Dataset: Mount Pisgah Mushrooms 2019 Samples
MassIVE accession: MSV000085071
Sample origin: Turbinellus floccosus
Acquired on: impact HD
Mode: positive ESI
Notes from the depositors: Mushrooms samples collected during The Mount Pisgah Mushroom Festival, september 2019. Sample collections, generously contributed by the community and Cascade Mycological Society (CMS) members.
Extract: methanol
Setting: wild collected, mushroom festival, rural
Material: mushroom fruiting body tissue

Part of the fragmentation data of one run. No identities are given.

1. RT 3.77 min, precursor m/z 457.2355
{457.2346, 1000 | 367.2365, 961 | 395.2329, 213 | 368.2367, 191 | 439.2241, 109 | 309.2262, 80 | 411.2306, 76 | 365.2236, 62 | 425.2109, 62 | 311.2072, 52}

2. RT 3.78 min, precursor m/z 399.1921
{182.1337, 1000 | 399.1894, 140 | 90.0246, 120 | 396.2997, 89 | 277.2000, 89 | 183.1364, 77 | 95.0554, 74 | 397.3083, 73 | 133.0762, 68 | 195.0795, 65}

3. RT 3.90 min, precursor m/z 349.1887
{349.1883, 1000 | 145.0764, 65 | 279.1459, 65 | 331.1758, 58 | 347.1724, 58 | 329.1673, 57 | 133.0779, 51 | 119.0595, 50 | 135.0910, 49 | 201.0702, 48}

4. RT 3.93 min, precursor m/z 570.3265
{124.0137, 1000 | 438.2781, 420 | 439.2827, 112 | 125.0161, 99 | 279.2183, 83 | 106.0022, 68 | 421.2729, 62 | 420.2719, 61 | 109.0743, 53 | 369.1854, 51}

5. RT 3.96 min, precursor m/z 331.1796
{203.0876, 1000 | 331.1801, 273 | 171.0606, 158 | 287.1866, 148 | 215.0896, 108 | 188.0619, 100 | 157.0799, 97 | 159.0560, 78 | 227.1269, 77 | 204.0924, 76}

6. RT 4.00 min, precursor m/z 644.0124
{335.2072, 1000 | 329.0734, 569 | 641.3147, 270 | 642.3217, 133 | 277.2010, 129 | 330.0765, 126 | 644.0133, 115 | 351.2009, 112 | 317.1950, 101 | 259.1873, 95}

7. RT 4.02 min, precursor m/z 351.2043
{351.2052, 1000 | 349.1848, 85 | 291.1757, 27 | 349.2426, 23 | 125.0691, 23 | 121.0775, 21 | 267.0738, 21 | 81.0386, 21 | 333.1676, 21 | 237.0833, 20}

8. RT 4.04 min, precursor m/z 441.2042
{441.2036, 1000 | 307.2119, 283 | 423.1942, 137 | 86.0659, 92 | 379.2010, 88 | 395.1953, 81 | 291.1801, 66 | 132.0773, 61 | 369.1837, 60 | 424.1954, 54}

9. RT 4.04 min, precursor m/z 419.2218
{291.1830, 1000 | 319.1782, 287 | 337.1898, 245 | 292.1866, 219 | 277.1653, 99 | 305.1606, 95 | 249.1692, 92 | 295.1775, 83 | 355.2002, 65 | 124.0139, 62}

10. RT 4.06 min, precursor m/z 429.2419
{427.2234, 1000 | 277.2033, 426 | 95.0568, 280 | 119.0594, 242 | 137.0734, 236 | 93.0412, 221 | 109.0737, 213 | 121.0750, 207 | 139.0864, 202 | 133.0775, 197}

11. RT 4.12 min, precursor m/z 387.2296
{263.1847, 1000 | 277.2024, 274 | 323.2082, 274 | 305.1973, 267 | 235.1905, 239 | 217.1772, 230 | 247.0712, 195 | 287.1882, 178 | 351.1752, 176 | 123.0900, 159}

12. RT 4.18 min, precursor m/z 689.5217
{227.1476, 1000 | 367.2368, 499 | 195.1188, 309 | 277.2024, 184 | 228.1517, 170 | 209.1356, 146 | 177.1059, 135 | 159.0962, 112 | 309.2307, 102 | 135.0922, 86}

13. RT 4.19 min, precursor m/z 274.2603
{274.2602, 1000 | 256.2486, 190 | 106.0589, 98 | 88.0460, 96 | 102.0629, 40 | 70.0332, 32 | 230.2326, 27 | 257.2512, 23 | 212.2192, 11 | 91.0242, 8}

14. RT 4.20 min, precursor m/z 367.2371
{367.2368, 1000 | 365.2176, 147 | 233.0542, 127 | 215.0424, 101 | 197.0300, 70 | 179.0852, 40 | 333.1612, 36 | 211.0466, 35 | 247.0739, 29 | 229.0573, 27}

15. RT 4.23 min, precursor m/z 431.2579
{351.2067, 1000 | 291.1830, 826 | 319.1794, 678 | 249.1694, 243 | 277.1653, 229 | 309.1954, 169 | 251.1851, 152 | 292.1859, 128 | 352.2102, 127 | 320.1824, 105}

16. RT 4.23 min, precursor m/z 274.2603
{274.2607, 1000 | 256.2486, 225 | 102.0637, 80 | 88.0462, 67 | 212.2228, 61 | 133.0784, 47 | 91.0252, 47 | 107.0594, 40 | 79.0234, 36 | 145.0786, 34}

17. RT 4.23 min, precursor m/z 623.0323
{623.0327, 1000 | 540.0040, 872 | 558.0156, 326 | 477.9864, 302 | 475.9899, 192 | 393.9638, 147 | 413.9684, 107 | 415.9663, 105 | 455.9814, 105 | 541.0045, 95}

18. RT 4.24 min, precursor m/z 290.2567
{242.2321, 1000 | 290.2564, 359 | 88.0458, 151 | 243.2356, 105 | 118.0603, 69}

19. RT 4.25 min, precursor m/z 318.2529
{254.2326, 1000 | 282.2296, 601 | 198.2027, 437 | 237.2058, 342 | 252.2176, 303 | 264.2168, 303 | 236.2201, 218 | 95.0567, 190 | 72.0118, 180 | 226.2365, 178}

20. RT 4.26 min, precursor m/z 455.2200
{455.2193, 1000 | 365.2210, 662 | 366.2255, 255 | 453.2357, 156 | 393.2148, 123 | 409.2165, 96 | 104.0794, 85 | 140.0444, 75 | 133.0774, 59 | 335.2109, 53}

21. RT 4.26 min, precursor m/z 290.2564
{242.2319, 1000 | 290.2553, 419 | 243.2344, 260 | 88.0468, 181 | 151.0886, 119 | 118.0598, 113 | 93.0412, 79 | 272.2448, 72 | 288.2376, 71 | 81.0386, 64}

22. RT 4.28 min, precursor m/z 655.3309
{343.0900, 1000 | 655.3301, 747 | 344.0937, 145 | 253.0892, 129 | 367.2362, 127 | 335.2100, 125 | 297.0829, 80 | 325.0756, 54 | 311.0631, 46 | 336.2129, 41}

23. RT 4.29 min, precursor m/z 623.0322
{623.0314, 1000 | 540.0037, 785 | 477.9848, 291 | 558.0170, 234 | 393.9642, 163 | 475.9885, 154 | 455.9834, 151 | 331.9415, 104 | 413.9701, 96 | 415.9644, 85}

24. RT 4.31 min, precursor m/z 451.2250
{451.2247, 1000 | 335.2084, 523 | 336.2112, 138 | 179.1227, 121 | 351.1725, 54 | 369.1862, 53 | 151.0903, 47 | 353.2136, 46 | 189.1035, 42 | 359.2088, 41}

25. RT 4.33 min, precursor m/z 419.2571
{263.1860, 1000 | 323.2105, 463 | 305.1988, 424 | 235.1896, 285 | 217.1772, 246 | 264.1892, 220 | 287.1867, 152 | 277.2026, 134 | 245.1744, 129 | 337.2262, 126}

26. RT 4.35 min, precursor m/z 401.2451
{279.1820, 1000 | 321.1943, 853 | 263.1864, 655 | 261.1711, 653 | 235.1902, 327 | 233.1735, 304 | 217.1763, 301 | 127.0888, 283 | 339.2063, 265 | 297.1946, 257}

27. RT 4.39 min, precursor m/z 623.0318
{623.0316, 1000 | 540.0034, 821 | 477.9839, 366 | 558.0142, 264 | 393.9616, 194 | 475.9887, 167 | 455.9815, 150 | 415.9666, 139 | 413.9697, 116 | 331.9440, 72}

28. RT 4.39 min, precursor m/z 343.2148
{343.2138, 1000 | 171.1189, 210 | 139.0866, 113 | 175.0881, 71 | 293.2003, 67 | 151.0906, 60 | 93.0421, 59 | 99.0516, 51 | 335.1742, 49 | 155.0832, 48}

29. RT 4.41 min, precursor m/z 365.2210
{365.2201, 1000 | 195.0795, 73 | 363.2036, 54 | 247.0689, 46 | 193.0997, 40 | 229.0583, 32 | 245.0534, 30 | 121.0761, 25 | 363.1638, 25 | 223.0765, 23}

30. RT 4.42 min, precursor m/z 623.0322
{623.0317, 1000 | 540.0034, 795 | 477.9851, 305 | 558.0141, 279 | 393.9634, 167 | 475.9899, 150 | 455.9813, 139 | 415.9664, 98 | 413.9708, 89 | 331.9441, 77}

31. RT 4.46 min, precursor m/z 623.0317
{623.0325, 1000 | 540.0038, 828 | 558.0146, 270 | 477.9849, 244 | 475.9898, 181 | 393.9642, 172 | 455.9826, 134 | 413.9720, 107 | 415.9662, 96 | 541.0074, 94}

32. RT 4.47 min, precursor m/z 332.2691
{212.2191, 1000 | 72.0123, 529 | 268.2491, 478 | 296.2458, 344 | 314.2576, 340 | 95.0560, 249 | 84.0139, 226 | 83.0549, 193 | 266.2340, 168 | 251.2198, 166}

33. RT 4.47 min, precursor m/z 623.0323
{623.0319, 1000 | 540.0035, 823 | 477.9852, 309 | 558.0138, 261 | 475.9912, 195 | 393.9630, 181 | 455.9832, 155 | 415.9662, 127 | 413.9697, 121 | 331.9443, 95}

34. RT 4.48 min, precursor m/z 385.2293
{145.0776, 1000 | 385.2279, 315 | 146.0823, 120 | 133.0768, 80 | 171.0951, 77 | 157.0782, 69 | 131.0615, 57 | 252.1717, 56 | 159.0938, 54 | 161.1110, 49}

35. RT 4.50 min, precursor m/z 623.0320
{623.0311, 1000 | 540.0037, 840 | 477.9842, 309 | 558.0150, 265 | 475.9901, 176 | 455.9810, 153 | 393.9615, 151 | 413.9710, 107 | 331.9436, 100 | 415.9658, 100}

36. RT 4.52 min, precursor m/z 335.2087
{333.1931, 1000 | 335.2077, 661 | 95.0552, 314 | 129.0267, 237 | 249.1678, 205 | 93.0400, 140 | 83.0185, 137 | 149.0700, 137 | 151.0544, 137 | 153.1040, 129}

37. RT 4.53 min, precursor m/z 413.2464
{119.0593, 1000 | 135.0558, 171 | 107.0577, 140 | 120.0629, 87 | 91.0246, 51}

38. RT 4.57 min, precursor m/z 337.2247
{337.2246, 1000 | 335.2086, 178 | 127.0112, 69 | 129.0274, 24 | 95.0567, 9 | 294.2326, 8 | 109.0735, 7}

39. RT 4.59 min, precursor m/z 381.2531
{381.2531, 1000 | 171.0411, 363 | 171.0957, 141 | 173.0594, 49 | 229.0580, 39 | 183.0955, 29 | 145.0790, 28 | 369.1807, 24 | 172.0402, 23 | 233.0590, 23}

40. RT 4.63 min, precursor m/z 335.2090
{335.2085, 1000 | 197.0299, 57 | 229.0581, 57 | 211.0464, 41 | 127.0129, 37 | 230.0601, 35 | 135.0571, 34 | 247.0662, 34 | 233.0513, 33 | 215.0415, 32}

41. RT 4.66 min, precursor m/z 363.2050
{363.2047, 1000 | 313.1646, 166 | 331.1768, 146 | 345.1953, 38 | 332.1824, 20 | 361.2317, 14 | 347.1467, 14 | 155.0821, 13 | 92.0308, 12 | 305.1119, 11}

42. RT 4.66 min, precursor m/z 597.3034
{337.2636, 1000 | 338.2669, 237 | 154.9880, 168 | 263.2216, 79 | 98.9559, 68 | 95.0567, 51 | 261.0243, 42 | 335.0651, 42 | 172.9982, 41}

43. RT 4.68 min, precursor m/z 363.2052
{363.2052, 1000 | 331.1753, 154 | 361.2310, 136 | 313.1604, 89 | 361.1898, 89 | 345.1927, 72 | 123.0557, 70 | 351.1733, 68 | 247.1185, 53 | 177.1052, 52}

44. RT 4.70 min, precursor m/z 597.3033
{337.2641, 1000 | 162.0532, 413 | 338.2677, 229 | 116.0436, 120 | 337.0937, 94 | 154.9894, 77 | 98.9548, 62 | 453.2820, 56 | 95.0566, 49 | 263.2154, 49}

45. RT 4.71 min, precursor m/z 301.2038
{197.1132, 1000 | 301.2038, 728 | 147.0571, 502 | 155.0627, 256 | 187.0914, 252 | 259.1533, 229 | 198.1163, 145 | 131.0605, 125 | 157.0781, 105 | 143.0613, 92}

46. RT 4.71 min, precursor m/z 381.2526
{381.2530, 1000 | 347.1457, 47 | 319.1770, 42 | 365.1598, 41 | 71.0176, 27 | 95.0557, 24 | 173.1120, 23 | 149.0778, 22 | 173.0957, 21 | 319.1366, 20}

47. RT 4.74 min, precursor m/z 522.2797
{337.2633, 1000 | 338.2682, 240 | 173.0004, 160 | 350.2591, 144 | 154.9889, 142 | 263.2225, 107 | 98.9560, 99 | 88.0099, 75 | 95.0574, 72 | 81.0396, 44}

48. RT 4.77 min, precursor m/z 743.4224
{383.1956, 1000 | 384.1993, 219 | 381.2530, 101}

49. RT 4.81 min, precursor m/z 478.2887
{337.2635, 1000 | 338.2669, 259 | 306.2670, 200 | 95.0567, 72 | 307.2702, 55 | 81.0393, 52 | 263.2227, 49 | 154.9877, 47}

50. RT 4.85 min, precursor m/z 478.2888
{337.2629, 1000 | 338.2679, 232 | 306.2696, 86 | 353.2234, 78 | 95.0570, 77 | 135.0930, 69 | 187.0152, 68 | 339.2685, 67 | 154.9889, 58 | 163.1250, 55}

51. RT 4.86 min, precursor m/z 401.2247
{147.0574, 1000 | 401.2253, 975 | 197.1128, 943 | 187.0918, 359 | 155.0630, 285 | 181.0800, 242 | 171.0604, 237 | 223.1306, 227 | 213.1091, 226 | 359.1730, 218}

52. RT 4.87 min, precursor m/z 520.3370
{184.0533, 1000 | 104.0791, 223 | 520.3367, 133 | 185.0562, 55 | 124.9736, 54 | 86.0661, 50}

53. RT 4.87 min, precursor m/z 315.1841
{187.0915, 1000 | 213.1097, 160 | 171.0597, 151 | 199.0932, 149 | 315.1831, 137 | 188.0946, 129 | 145.0410, 77 | 157.0422, 73 | 147.0573, 72 | 209.1145, 62}

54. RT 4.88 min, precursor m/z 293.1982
{293.1988, 1000 | 105.0435, 148 | 109.0747, 122 | 81.0392, 120 | 107.0616, 120 | 151.0880, 118 | 107.0201, 116 | 79.0228, 112 | 95.0562, 107 | 121.0753, 76}

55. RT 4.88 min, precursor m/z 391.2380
{391.2361, 1000 | 331.2163, 66 | 333.1904, 55 | 389.2427, 46 | 375.2396, 45}

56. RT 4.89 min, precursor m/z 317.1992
{317.1996, 1000 | 187.0917, 223 | 271.1911, 205 | 149.0735, 193 | 175.0916, 168 | 213.1092, 90 | 253.1801, 84 | 197.1134, 69 | 199.0937, 67 | 189.1086, 66}

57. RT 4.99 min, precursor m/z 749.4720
{311.2106, 1000 | 357.2173, 292 | 251.1857, 285 | 312.2135, 197 | 293.1986, 102 | 339.2072, 93 | 225.2030, 91 | 205.1775, 80 | 358.2233, 70 | 337.2636, 69}

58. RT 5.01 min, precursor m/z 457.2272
{337.2633, 1000 | 120.9403, 267 | 338.2666, 224 | 457.2274, 182 | 194.9841, 129 | 359.2462, 121 | 95.0566, 119 | 81.0392, 89 | 109.0729, 82 | 133.0772, 74}

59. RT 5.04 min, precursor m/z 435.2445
{337.2634, 1000 | 154.9875, 707 | 98.9558, 531 | 263.2225, 326 | 95.0567, 243 | 338.2661, 236 | 109.0740, 193 | 245.2107, 157 | 173.0001, 149 | 81.0391, 128}

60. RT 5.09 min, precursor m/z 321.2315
{179.1227, 1000 | 123.0545, 496 | 321.2316, 283 | 265.1660, 242 | 109.0370, 120 | 180.1263, 99 | 155.0844, 87 | 135.0549, 83 | 149.0722, 74 | 305.1982, 72}

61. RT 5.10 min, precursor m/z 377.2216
{377.2209, 1000 | 313.1657, 211 | 345.1934, 87 | 314.1693, 30 | 346.1945, 24 | 251.1818, 10}

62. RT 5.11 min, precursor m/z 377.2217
{377.2212, 1000 | 313.1661, 220 | 345.1941, 90 | 314.1699, 25 | 251.1866, 16 | 191.1609, 10 | 121.0758, 10 | 346.1954, 9}

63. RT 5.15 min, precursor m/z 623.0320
{623.0324, 1000 | 540.0042, 823 | 558.0154, 295 | 477.9845, 291 | 393.9631, 160 | 475.9900, 160 | 455.9832, 132 | 415.9657, 118 | 541.0083, 102 | 331.9419, 95}

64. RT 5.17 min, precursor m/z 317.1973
{317.1978, 1000 | 131.0606, 146 | 133.0743, 118 | 147.0938, 114 | 135.0560, 112 | 187.1280, 90 | 179.1216, 89 | 123.0927, 86 | 255.1940, 86 | 109.0737, 79}

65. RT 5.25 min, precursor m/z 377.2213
{377.2213, 1000 | 313.1648, 238 | 345.1928, 167 | 314.1688, 33 | 346.1993, 21}

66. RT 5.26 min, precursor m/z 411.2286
{411.2279, 1000 | 321.2280, 164 | 365.2201, 141 | 168.9898, 63 | 393.2144, 57 | 322.2313, 39 | 333.1941, 27 | 187.0966, 24 | 366.2227, 21 | 196.1026, 19}

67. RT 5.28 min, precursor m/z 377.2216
{377.2208, 1000 | 313.1658, 152 | 341.1943, 102 | 123.0895, 86 | 83.0543, 69 | 279.1805, 56 | 353.1887, 54 | 375.2013, 54}

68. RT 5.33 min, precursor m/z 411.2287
{411.2278, 1000 | 291.2202, 251 | 333.2277, 80 | 161.1147, 70 | 165.0661, 62 | 211.1302, 56 | 305.2358, 54 | 145.0785, 51 | 159.0927, 47 | 351.1711, 45}

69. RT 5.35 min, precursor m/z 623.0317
{623.0319, 1000 | 540.0038, 861 | 477.9848, 327 | 558.0145, 258 | 393.9628, 206 | 455.9799, 155 | 475.9886, 153 | 415.9661, 111 | 413.9687, 99 | 541.0079, 91}

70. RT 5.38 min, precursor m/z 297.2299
{183.1178, 1000 | 95.0565, 256 | 169.1376, 253 | 93.0413, 192 | 81.0386, 137 | 109.0742, 134 | 121.0749, 127 | 135.0920, 123 | 153.1033, 123 | 251.2204, 117}

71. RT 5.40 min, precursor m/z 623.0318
{623.0325, 1000 | 540.0032, 893 | 477.9856, 342 | 558.0145, 331 | 393.9626, 214 | 475.9893, 191 | 455.9820, 176 | 541.0079, 124 | 415.9663, 116 | 413.9702, 116}

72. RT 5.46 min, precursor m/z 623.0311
{623.0329, 1000 | 540.0047, 818 | 477.9843, 275 | 558.0145, 270 | 393.9616, 192 | 455.9814, 180 | 475.9880, 173 | 541.0087, 101 | 415.9648, 93 | 413.9706, 86}

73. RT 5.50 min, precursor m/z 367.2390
{365.1989, 1000 | 131.0594, 131 | 179.0490, 99 | 121.0388, 72 | 149.0372, 65 | 105.0417, 59 | 165.0671, 59 | 139.0500, 49 | 177.0727, 48 | 173.1098, 47}

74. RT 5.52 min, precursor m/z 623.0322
{623.0324, 1000 | 540.0037, 777 | 477.9854, 312 | 558.0145, 216 | 393.9625, 168 | 475.9913, 161 | 455.9809, 128 | 415.9655, 122 | 413.9708, 79 | 541.0056, 79}

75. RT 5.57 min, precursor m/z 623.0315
{623.0319, 1000 | 540.0038, 788 | 477.9849, 338 | 558.0162, 246 | 455.9845, 171 | 393.9633, 160 | 475.9879, 150 | 415.9655, 115 | 413.9711, 101 | 541.0090, 95}

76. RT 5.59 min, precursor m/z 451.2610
{451.2603, 1000 | 361.2628, 181 | 449.2952, 154 | 433.2500, 54 | 405.2523, 46 | 168.9890, 43 | 173.1129, 38 | 135.0923, 32 | 362.2671, 32 | 406.2528, 26}

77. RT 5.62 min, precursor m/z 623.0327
{623.0324, 1000 | 540.0039, 899 | 477.9844, 314 | 558.0161, 301 | 475.9899, 184 | 393.9635, 179 | 455.9805, 147 | 413.9703, 127 | 415.9650, 97 | 331.9416, 94}

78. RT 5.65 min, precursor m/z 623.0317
{623.0306, 1000 | 540.0034, 825 | 477.9852, 248 | 558.0132, 225 | 475.9908, 171 | 393.9636, 149 | 455.9817, 122 | 413.9710, 88 | 541.0066, 87 | 415.9655, 77}

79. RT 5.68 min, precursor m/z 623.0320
{623.0320, 1000 | 540.0037, 828 | 477.9841, 253 | 558.0153, 210 | 475.9898, 154 | 455.9822, 145 | 393.9630, 135 | 415.9658, 107 | 413.9704, 88 | 541.0058, 85}

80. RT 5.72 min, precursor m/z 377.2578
{377.2568, 1000 | 337.1964, 123 | 249.1487, 84 | 95.0553, 79 | 375.2928, 74 | 250.1576, 72 | 223.1302, 56 | 211.1336, 52 | 235.1335, 47 | 157.0789, 38}

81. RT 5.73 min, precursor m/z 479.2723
{479.2716, 1000 | 371.2103, 639 | 353.2001, 235 | 325.2054, 174 | 372.2140, 152 | 354.2041, 104 | 477.2939, 85 | 229.0671, 59 | 326.2089, 47 | 477.2563, 35}

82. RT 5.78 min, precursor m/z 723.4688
{335.2090, 1000 | 411.2287, 881 | 723.4669, 292 | 336.2121, 243 | 412.2330, 189}

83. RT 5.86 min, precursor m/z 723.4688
{335.2088, 1000 | 411.2285, 800 | 336.2125, 193 | 412.2324, 179 | 723.4690, 161}

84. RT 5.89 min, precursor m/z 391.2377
{391.2368, 1000 | 375.2913, 138 | 157.0800, 133 | 235.1327, 90 | 251.1602, 83 | 265.2014, 81 | 249.1483, 78 | 234.1245, 74 | 223.1317, 68 | 195.0971, 66}

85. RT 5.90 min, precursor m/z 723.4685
{335.2087, 1000 | 411.2297, 849 | 723.4628, 310 | 412.2360, 231 | 336.2102, 151 | 481.2823, 124 | 721.4398, 109 | 721.5000, 94 | 423.2076, 75 | 623.4917, 72}

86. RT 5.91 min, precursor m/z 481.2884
{481.2888, 1000 | 355.2149, 433 | 356.2186, 112}

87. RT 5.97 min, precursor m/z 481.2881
{481.2876, 1000 | 355.2152, 541 | 356.2185, 146 | 461.1992, 32 | 124.9118, 30 | 373.2258, 27 | 479.3039, 25 | 357.2323, 23 | 479.2060, 22}

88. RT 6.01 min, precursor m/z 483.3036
{483.3035, 1000 | 357.2293, 340 | 481.2862, 90 | 358.2318, 74 | 355.2142, 44 | 356.2118, 14}

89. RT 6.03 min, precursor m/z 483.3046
{483.3035, 1000 | 357.2305, 279 | 358.2343, 86 | 481.2886, 25 | 359.2398, 12}

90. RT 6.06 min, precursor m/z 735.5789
{425.2454, 1000 | 335.2098, 471 | 599.5003, 253 | 379.2753, 151 | 336.2120, 102 | 426.2491, 101 | 427.2421, 60 | 376.3091, 60 | 277.2039, 58 | 733.5857, 58}

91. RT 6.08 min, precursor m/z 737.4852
{425.2456, 1000 | 335.2084, 578 | 599.4999, 224 | 426.2494, 210 | 737.4849, 164 | 336.2127, 128 | 600.5065, 99 | 474.3741, 56 | 427.2462, 44}

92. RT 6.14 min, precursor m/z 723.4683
{723.4678, 1000 | 335.2093, 671 | 411.2292, 607 | 423.2094, 191 | 412.2343, 149 | 341.1988, 144 | 336.2130, 141 | 622.4904, 104 | 441.2231, 82 | 720.4681, 74}

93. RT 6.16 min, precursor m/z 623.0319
{623.0305, 1000 | 540.0024, 878 | 477.9847, 329 | 558.0142, 294 | 475.9897, 191 | 393.9636, 191 | 455.9816, 158 | 415.9663, 118 | 541.0067, 87 | 413.9704, 80}

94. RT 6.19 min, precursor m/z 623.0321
{623.0321, 1000 | 540.0032, 838 | 477.9853, 367 | 558.0133, 301 | 475.9900, 181 | 393.9627, 142 | 413.9696, 141 | 455.9825, 126 | 415.9683, 102 | 541.0061, 91}

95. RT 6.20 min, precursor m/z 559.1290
{559.1304, 1000 | 497.3160, 22 | 176.0095, 21 | 223.0493, 19 | 286.9919, 16 | 301.0473, 15 | 226.0397, 14}

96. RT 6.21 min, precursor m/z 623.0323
{623.0316, 1000 | 540.0027, 828 | 477.9845, 326 | 558.0145, 264 | 393.9621, 196 | 475.9877, 156 | 455.9834, 154 | 413.9710, 120 | 415.9637, 117 | 331.9453, 105}

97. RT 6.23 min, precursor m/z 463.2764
{463.2768, 1000 | 355.2149, 318 | 356.2185, 92}

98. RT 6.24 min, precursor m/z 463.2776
{463.2771, 1000 | 355.2151, 350 | 356.2185, 86}

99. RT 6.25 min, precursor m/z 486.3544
{315.2206, 1000 | 149.1090, 442 | 316.2241, 217 | 191.0868, 208 | 219.1933, 196 | 245.1373, 109 | 135.0917, 73 | 227.1261, 71 | 163.1254, 69 | 107.0574, 66}

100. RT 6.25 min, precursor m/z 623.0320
{623.0319, 1000 | 540.0045, 808 | 477.9858, 348 | 558.0128, 283 | 393.9627, 184 | 475.9895, 155 | 455.9816, 132 | 541.0083, 107 | 331.9441, 90 | 415.9652, 88}

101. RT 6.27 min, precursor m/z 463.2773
{463.2764, 1000 | 355.2155, 335 | 356.2174, 119 | 373.2270, 14}

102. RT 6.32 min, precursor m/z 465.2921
{465.2926, 1000 | 357.2299, 185 | 358.2372, 33 | 463.2790, 17 | 131.0206, 14 | 355.2172, 8}

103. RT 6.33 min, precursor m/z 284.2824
{284.2824, 1000 | 102.0651, 121 | 240.2537, 78 | 214.1416, 69 | 241.2562, 52}

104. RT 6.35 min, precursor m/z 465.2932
{465.2924, 1000 | 357.2308, 311 | 463.2842, 130 | 355.2164, 48 | 358.2366, 39 | 463.3694, 21}

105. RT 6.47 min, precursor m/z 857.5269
{283.0062, 1000 | 857.5237, 296 | 575.4979, 159 | 601.5196, 122 | 576.5060, 67 | 284.0067, 65 | 597.4872, 63 | 184.0536, 60 | 285.0198, 54 | 598.5031, 54}

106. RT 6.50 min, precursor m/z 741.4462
{741.4488, 1000 | 599.5051, 649 | 461.1974, 414 | 184.0530, 346 | 603.5312, 316 | 600.5084, 281 | 604.5348, 184 | 462.2010, 149 | 176.0459, 121 | 142.9242, 114}

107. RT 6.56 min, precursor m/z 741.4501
{741.4455, 1000 | 599.5029, 326 | 603.5338, 319 | 461.1963, 292 | 184.0529, 190 | 142.9245, 123 | 601.5123, 92 | 600.4980, 88 | 604.5400, 80 | 738.6121, 78}

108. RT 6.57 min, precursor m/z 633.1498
{633.1501, 1000 | 357.0576, 37 | 358.0536, 26 | 299.0496, 17 | 173.1002, 15 | 300.0499, 15 | 631.4120, 15 | 225.0379, 15 | 123.0181, 13 | 355.0657, 12}

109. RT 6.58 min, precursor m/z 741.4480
{741.4453, 1000 | 461.2008, 497 | 599.5025, 416 | 603.5327, 260 | 184.0545, 120 | 600.5079, 105 | 142.9241, 88 | 462.2087, 77 | 132.0765, 75 | 124.9114, 65}

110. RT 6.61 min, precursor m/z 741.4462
{741.4467, 1000 | 461.1952, 318 | 599.5023, 223 | 600.5068, 177 | 462.1980, 174 | 184.0525, 145 | 603.5345, 137 | 739.4425, 121 | 142.9254, 117 | 601.5125, 79}

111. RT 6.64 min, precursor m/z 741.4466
{741.4455, 1000 | 461.1993, 494 | 603.5358, 333 | 599.5011, 289 | 601.5137, 170 | 184.0542, 163 | 142.9242, 96 | 124.9110, 84 | 600.5054, 81 | 463.2096, 79}

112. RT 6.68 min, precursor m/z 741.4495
{741.4485, 1000 | 461.1990, 380 | 599.4997, 256 | 603.5349, 245 | 184.0521, 198 | 600.5059, 148 | 604.5424, 93 | 462.2058, 88 | 463.2084, 67 | 124.9098, 45}

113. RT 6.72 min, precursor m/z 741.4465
{741.4457, 1000 | 461.1951, 365 | 603.5356, 293 | 599.5045, 239 | 600.5063, 140 | 462.2006, 138 | 184.0534, 134 | 739.5058, 105 | 604.5385, 65 | 601.5086, 65}

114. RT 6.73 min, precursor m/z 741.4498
{741.4478, 1000 | 461.1971, 439 | 599.5029, 362 | 603.5327, 211 | 184.0546, 154 | 462.2054, 154 | 600.5070, 151 | 601.5095, 102 | 142.9226, 95 | 604.5301, 81}

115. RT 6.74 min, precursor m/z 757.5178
{599.5025, 1000 | 184.0540, 538 | 600.5067, 388 | 575.5048, 279 | 601.5156, 110 | 498.3800, 109 | 263.2223, 99 | 602.5302, 91 | 337.2566, 80 | 573.4806, 72}

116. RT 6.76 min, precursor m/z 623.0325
{623.0315, 1000 | 540.0034, 801 | 477.9832, 341 | 558.0139, 233 | 393.9616, 215 | 475.9909, 143 | 455.9801, 140 | 415.9654, 129 | 413.9717, 97 | 541.0055, 85}

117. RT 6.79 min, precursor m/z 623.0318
{623.0317, 1000 | 540.0040, 813 | 477.9854, 376 | 558.0143, 264 | 475.9882, 174 | 393.9618, 172 | 455.9801, 130 | 415.9636, 96 | 413.9689, 94 | 351.9494, 94}

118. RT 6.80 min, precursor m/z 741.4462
{741.4468, 1000 | 461.1979, 401 | 603.5331, 245 | 462.1990, 163 | 599.5123, 160 | 600.4960, 108 | 601.5352, 83 | 597.4919, 82 | 184.0488, 67 | 738.5059, 67}
